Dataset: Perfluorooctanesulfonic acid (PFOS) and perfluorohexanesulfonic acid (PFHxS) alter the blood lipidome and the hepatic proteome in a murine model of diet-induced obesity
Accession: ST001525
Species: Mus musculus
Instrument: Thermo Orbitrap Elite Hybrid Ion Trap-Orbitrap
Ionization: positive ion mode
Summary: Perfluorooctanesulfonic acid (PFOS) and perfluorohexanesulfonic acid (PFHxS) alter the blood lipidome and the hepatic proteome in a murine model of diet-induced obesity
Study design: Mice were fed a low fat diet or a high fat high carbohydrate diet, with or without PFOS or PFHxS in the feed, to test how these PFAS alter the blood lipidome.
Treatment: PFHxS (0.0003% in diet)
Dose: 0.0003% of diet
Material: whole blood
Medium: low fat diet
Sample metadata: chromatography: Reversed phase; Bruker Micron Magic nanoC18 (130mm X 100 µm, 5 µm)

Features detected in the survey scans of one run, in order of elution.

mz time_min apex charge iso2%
434.882 20.08 7.6e2 - -
539.162 20.08 6.7e2 - -
640.285 20.13 1.2e3 - -
645.240 20.13 8.6e2 - -
537.231 20.13 7.8e2 - -
662.266 20.13 5.2e2 - -
667.222 20.15 1.1e3 - -
758.221 20.19 7.0e2 - -
567.289 20.21 5.9e2 - -
521.336 20.23 5.4e2 - -
481.262 20.26 8.5e3 1 -
459.280 20.26 6.8e3 1 -
476.307 20.28 1.1e4 1 -
432.885 20.34 1.2e3 - -
526.291 20.34 5.9e2 - -
434.882 20.48 5.4e2 - -
428.891 20.53 6.6e2 - -
405.210 20.56 5.8e2 - -
565.363 20.72 7.0e2 - -
516.302 20.77 4.1e3 1 -
521.257 20.79 5.2e3 1 -
499.275 20.79 4.5e3 1 -
581.257 20.85 1.8e3 - -
741.388 20.85 5.2e2 - -
667.284 20.88 5.2e2 - -
684.311 20.92 1.8e3 - -
355.086 20.92 1.3e3 - -
711.248 20.92 1.1e3 - -
689.266 20.92 1.0e3 - -
706.293 20.92 9.3e2 - -
430.888 21.01 1.4e3 - -
428.891 21.01 6.2e2 - -
644.316 21.04 7.8e2 - -
567.330 21.04 5.9e2 - -
365.105 21.15 5.2e2 - -
667.222 21.30 5.5e2 - -
609.388 21.32 7.1e2 - -
596.155 21.35 5.6e2 - -
619.870 21.37 5.5e2 2 -
434.882 21.39 5.3e2 - -
525.288 21.43 8.0e2 - -
560.328 21.46 8.0e3 1 -
499.275 21.46 1.3e3 - -
432.885 21.46 1.1e3 - -
543.301 21.48 8.6e3 1 6
565.283 21.48 7.5e3 1 -
625.283 21.48 2.4e3 1 -
521.257 21.48 1.9e3 - -
733.292 21.48 6.7e2 - -
477.231 21.52 1.3e3 - -
728.337 21.52 1.3e3 1 -
581.103 21.55 5.6e2 - -
754.443 21.64 7.9e2 - -
694.412 21.64 7.2e2 - -
653.124 21.75 6.6e2 - -
578.321 21.75 5.7e2 - -
430.888 21.91 2.4e3 - -
432.885 21.91 1.7e3 - -
428.891 21.91 1.6e3 - -
434.882 21.91 9.1e2 - -
711.248 21.97 6.8e2 - -
684.311 21.97 6.0e2 - -
620.371 21.99 7.6e2 - -
578.338 21.99 7.4e2 - -
417.034 22.04 1.0e3 - -
554.332 22.04 5.8e2 - -
565.283 22.07 6.9e3 1 -
521.257 22.07 6.1e3 1 -
543.301 22.07 5.5e3 1 -
499.275 22.07 5.3e3 1 -
669.310 22.07 2.8e3 1 -
477.231 22.07 2.5e3 1 -
455.249 22.07 2.1e3 1 -
516.302 22.07 9.5e2 - -
543.118 22.07 7.3e2 - -
664.398 22.07 5.3e2 - -
609.309 22.11 1.3e4 1 7
798.469 22.11 1.2e3 - -
781.443 22.11 9.1e2 - -
432.085 22.11 8.7e2 - -
539.163 22.11 8.3e2 - -
581.103 22.11 7.6e2 - -
405.210 22.11 7.5e2 - -
433.205 22.11 6.7e2 - -
642.886 22.11 6.7e2 - -
733.293 22.11 6.2e2 - -
449.114 22.11 5.5e2 - -
512.282 22.11 5.1e2 - -
651.145 22.15 1.0e3 - -
447.124 22.15 7.9e2 - -
564.075 22.15 5.7e2 - -
715.372 22.15 5.5e2 - -
430.888 22.18 4.3e3 - -
432.885 22.18 2.6e3 - -
428.891 22.18 2.0e3 - -
481.262 22.18 1.4e3 - -
503.306 22.18 9.7e2 - -
542.121 22.18 9.2e2 - -
393.298 22.18 9.2e2 - -
579.124 22.18 9.1e2 - -
